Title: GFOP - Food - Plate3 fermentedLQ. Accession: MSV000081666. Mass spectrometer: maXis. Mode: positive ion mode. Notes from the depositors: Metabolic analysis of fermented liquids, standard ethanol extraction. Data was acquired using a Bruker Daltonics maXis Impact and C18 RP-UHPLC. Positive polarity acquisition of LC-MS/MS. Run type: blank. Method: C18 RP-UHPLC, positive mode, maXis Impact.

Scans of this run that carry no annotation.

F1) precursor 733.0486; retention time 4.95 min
strong (>30%): 622.028 644.016 377.019 149.014 602.027 167.024
medium (5-30%): 131.001 386.021 645.019 115.036 623.030

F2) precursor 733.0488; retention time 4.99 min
strong (>30%): 622.029 131.003 149.013 643.998
medium (5-30%): 377.016 602.026 623.032 167.028

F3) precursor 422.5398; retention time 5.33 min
strong (>30%): 149.012 131.001 167.024
medium (5-30%): 98.976 413.975 415.978 393.974 112.990 288.931

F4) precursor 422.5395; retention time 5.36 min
strong (>30%): 131.002 149.013 167.024
medium (5-30%): 98.976 331.955 112.992 116.988 132.006

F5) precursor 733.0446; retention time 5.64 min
strong (>30%): 622.029 644.012 149.013 131.001
medium (5-30%): 377.015 645.013 115.037 641.010 623.037 151.012

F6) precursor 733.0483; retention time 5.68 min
strong (>30%): 622.032 644.009 149.012 377.017
medium (5-30%): 167.020 131.001 386.025 645.015

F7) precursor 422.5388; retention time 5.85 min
strong (>30%): 149.011 131.002 167.023
medium (5-30%): 331.957 134.997 393.968 297.988 112.989

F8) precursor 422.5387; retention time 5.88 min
strong (>30%): 149.013 131.001 167.021
medium (5-30%): 112.993 98.971 393.969 116.988 276.967

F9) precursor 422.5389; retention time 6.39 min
strong (>30%): 149.011 131.000 167.022
medium (5-30%): 393.968 331.953 413.975

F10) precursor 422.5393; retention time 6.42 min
strong (>30%): 131.001 149.012 167.021
medium (5-30%): 393.970 112.992 331.960 150.018

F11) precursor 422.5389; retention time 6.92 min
strong (>30%): 149.012 131.001 167.023
medium (5-30%): 98.976 413.973 119.001 112.991 306.993

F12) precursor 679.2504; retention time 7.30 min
strong (>30%): 365.136 337.104
medium (5-30%): 366.141 338.115
weak (<5%): 367.146 622.036

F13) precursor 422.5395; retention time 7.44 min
strong (>30%): 149.013 131.001 167.023
medium (5-30%): 290.930

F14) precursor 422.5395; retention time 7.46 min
strong (>30%): 149.012 131.001 167.023
medium (5-30%): 393.975 98.975

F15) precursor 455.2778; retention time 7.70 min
strong (>30%): 455.276

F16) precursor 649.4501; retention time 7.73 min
strong (>30%): 337.105 649.448
medium (5-30%): 338.108
weak (<5%): 339.116

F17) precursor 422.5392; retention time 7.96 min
strong (>30%): 149.013 131.001 167.020
medium (5-30%): 98.974

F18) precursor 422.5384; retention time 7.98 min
strong (>30%): 131.001 149.012
medium (5-30%): 167.022 180.988

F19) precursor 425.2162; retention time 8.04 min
strong (>30%): 149.010 131.000 167.024
medium (5-30%): 393.966 331.951

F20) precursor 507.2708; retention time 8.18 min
strong (>30%): 507.274

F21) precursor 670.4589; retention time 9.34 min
strong (>30%): 670.454
medium (5-30%): 622.023

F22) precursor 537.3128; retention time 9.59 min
strong (>30%): 537.309
medium (5-30%): 534.588

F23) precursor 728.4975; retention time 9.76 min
strong (>30%): 337.105 184.072 728.498
medium (5-30%): 338.106 413.266
weak (<5%): 117.093

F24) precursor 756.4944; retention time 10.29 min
strong (>30%): 184.073 756.490
weak (<5%): 185.076 284.813 417.249 697.477 146.982

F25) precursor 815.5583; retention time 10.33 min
strong (>30%): 815.563
medium (5-30%): 184.073 337.104 629.550 207.998 605.557
weak (<5%): 338.112 812.570 627.539 505.328 813.569 679.460 813.522

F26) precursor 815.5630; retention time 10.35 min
strong (>30%): 815.559
medium (5-30%): 184.074 337.104 208.001 629.555 812.619
weak (<5%): 630.559 190.904 812.533 338.109 563.371 813.621 605.552

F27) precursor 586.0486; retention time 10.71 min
strong (>30%): 558.018
medium (5-30%): 586.050 559.019 475.994 455.993 331.954

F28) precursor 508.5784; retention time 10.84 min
strong (>30%): 508.584
weak (<5%): 203.052

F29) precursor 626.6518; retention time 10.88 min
strong (>30%): 623.031 624.032
medium (5-30%): 541.008 625.042 559.017 477.994
weak (<5%): 622.030 478.992 542.006 190.903 476.994 540.008 624.389 455.988

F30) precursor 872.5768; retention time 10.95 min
strong (>30%): 872.576
medium (5-30%): 190.904 475.291 533.326
weak (<5%): 417.247 823.534 200.121 649.404 766.501 337.107 870.098 591.367

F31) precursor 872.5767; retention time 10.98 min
strong (>30%): 872.577
medium (5-30%): 365.137 190.903 591.363 707.457
weak (<5%): 533.325 475.289 869.713 870.098 337.110

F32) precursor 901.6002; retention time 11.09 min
strong (>30%): 901.599
medium (5-30%): 707.454 337.110 899.626
weak (<5%): 475.289 591.378 533.327 765.501 87.045 649.410 417.255 157.124 708.455 200.124

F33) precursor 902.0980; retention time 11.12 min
strong (>30%): 902.098
medium (5-30%): 533.330 899.623
weak (<5%): 337.103 899.122 417.249 99.082 649.423 157.124 881.583 878.594 591.372 823.547 650.410

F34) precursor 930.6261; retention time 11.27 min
strong (>30%): 930.616
medium (5-30%): 649.408
weak (<5%): 200.121 591.372 533.328 707.441 206.142 823.529 708.456 765.493 928.647 417.250 337.109 87.046

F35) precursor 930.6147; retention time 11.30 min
strong (>30%): 930.618
medium (5-30%): 533.327
weak (<5%): 87.044 823.542 707.450 591.366 649.415 928.135 99.080 928.626 475.288 417.245 765.502 337.104

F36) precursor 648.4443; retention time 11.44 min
strong (>30%): 337.105 648.440
medium (5-30%): 338.105
weak (<5%): 337.056 284.815 632.085 226.956 117.092 64.979 646.439 506.340 645.535

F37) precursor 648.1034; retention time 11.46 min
strong (>30%): 648.103 337.105
medium (5-30%): 338.107 447.297
weak (<5%): 313.192 417.247 409.763 591.375

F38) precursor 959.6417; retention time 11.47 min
strong (>30%): 959.635
medium (5-30%): 591.378 881.580 649.408 475.292 957.157 957.667 533.330
weak (<5%): 87.044 765.512 823.550 157.122 882.596 235.163

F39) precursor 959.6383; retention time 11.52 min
strong (>30%): 959.637
medium (5-30%): 533.333 957.677 475.284
weak (<5%): 117.091 157.123 957.157 823.529 87.045 190.903 591.363 200.122 707.458 175.135

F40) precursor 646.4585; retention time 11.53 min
strong (>30%): 337.105
medium (5-30%): 158.966 505.340 632.413 337.057

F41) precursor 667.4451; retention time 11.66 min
strong (>30%): 667.445
medium (5-30%): 135.004 337.108 481.310 226.953
weak (<5%): 621.420 90.977 651.438 651.765 510.327 365.132

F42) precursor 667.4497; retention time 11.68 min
strong (>30%): 667.445
medium (5-30%): 505.335
weak (<5%): 475.293 651.435 533.332 409.265 652.105 423.257 496.327 651.764 134.999 481.807

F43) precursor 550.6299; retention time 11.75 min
strong (>30%): 550.634
medium (5-30%): 132.989
weak (<5%): 176.064

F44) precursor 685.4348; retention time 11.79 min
strong (>30%): 685.436
weak (<5%): 685.318

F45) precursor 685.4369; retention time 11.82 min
strong (>30%): 685.436
weak (<5%): 683.440

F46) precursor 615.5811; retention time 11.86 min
strong (>30%): 615.581
weak (<5%): 615.483

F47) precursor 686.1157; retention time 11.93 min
strong (>30%): 686.117
medium (5-30%): 683.440 670.790 671.114
weak (<5%): 481.306 475.293 452.288 365.230 671.458 423.764 394.244

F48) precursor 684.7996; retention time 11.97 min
strong (>30%): 671.447 475.282 423.264 670.790 510.326

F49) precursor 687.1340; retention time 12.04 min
strong (>30%): 687.135
medium (5-30%): 685.438
weak (<5%): 438.286

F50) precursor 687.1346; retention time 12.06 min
strong (>30%): 687.133
medium (5-30%): 685.431 447.286 467.308

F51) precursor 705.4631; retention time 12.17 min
strong (>30%): 705.467
medium (5-30%): 365.136 690.794 423.764 690.468 701.177

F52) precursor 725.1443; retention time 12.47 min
strong (>30%): 725.148
medium (5-30%): 481.309 710.149 475.287

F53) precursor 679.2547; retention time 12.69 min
strong (>30%): 365.138 337.104
medium (5-30%): 366.137 338.107 677.411 365.085 339.114
weak (<5%): 367.145

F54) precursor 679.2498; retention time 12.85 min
strong (>30%): 365.134 337.105
medium (5-30%): 366.136 338.109 677.408

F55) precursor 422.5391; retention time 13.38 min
strong (>30%): 149.012 131.001 167.024
medium (5-30%): 112.991 328.999 351.959 289.945 149.052 259.938 100.990

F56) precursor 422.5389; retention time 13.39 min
strong (>30%): 131.002 149.011 167.022
medium (5-30%): 112.990 393.966 373.974 413.984 289.943 119.002 353.951 245.937 185.034 146.972 329.963

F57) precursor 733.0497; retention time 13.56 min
strong (>30%): 622.029 644.012 149.010 377.017
medium (5-30%): 167.023 131.001 623.037 115.036 645.005 602.029

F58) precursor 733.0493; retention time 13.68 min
strong (>30%): 622.026 644.014 377.017
medium (5-30%): 149.012 623.037 131.002 167.024 602.025 645.015

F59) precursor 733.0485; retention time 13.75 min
strong (>30%): 622.029 377.018 644.009 131.001
medium (5-30%): 149.011 602.025 623.034 167.023

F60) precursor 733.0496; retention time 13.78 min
strong (>30%): 622.030 644.008 377.016
medium (5-30%): 149.014 167.027 602.018 623.032 115.037 131.001 645.021 624.029

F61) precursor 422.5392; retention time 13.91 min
strong (>30%): 149.012 131.000 167.024 317.488 276.487
medium (5-30%): 297.489 318.492 376.513 337.505

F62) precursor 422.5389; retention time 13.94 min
strong (>30%): 149.010 131.003 167.022
medium (5-30%): 153.003
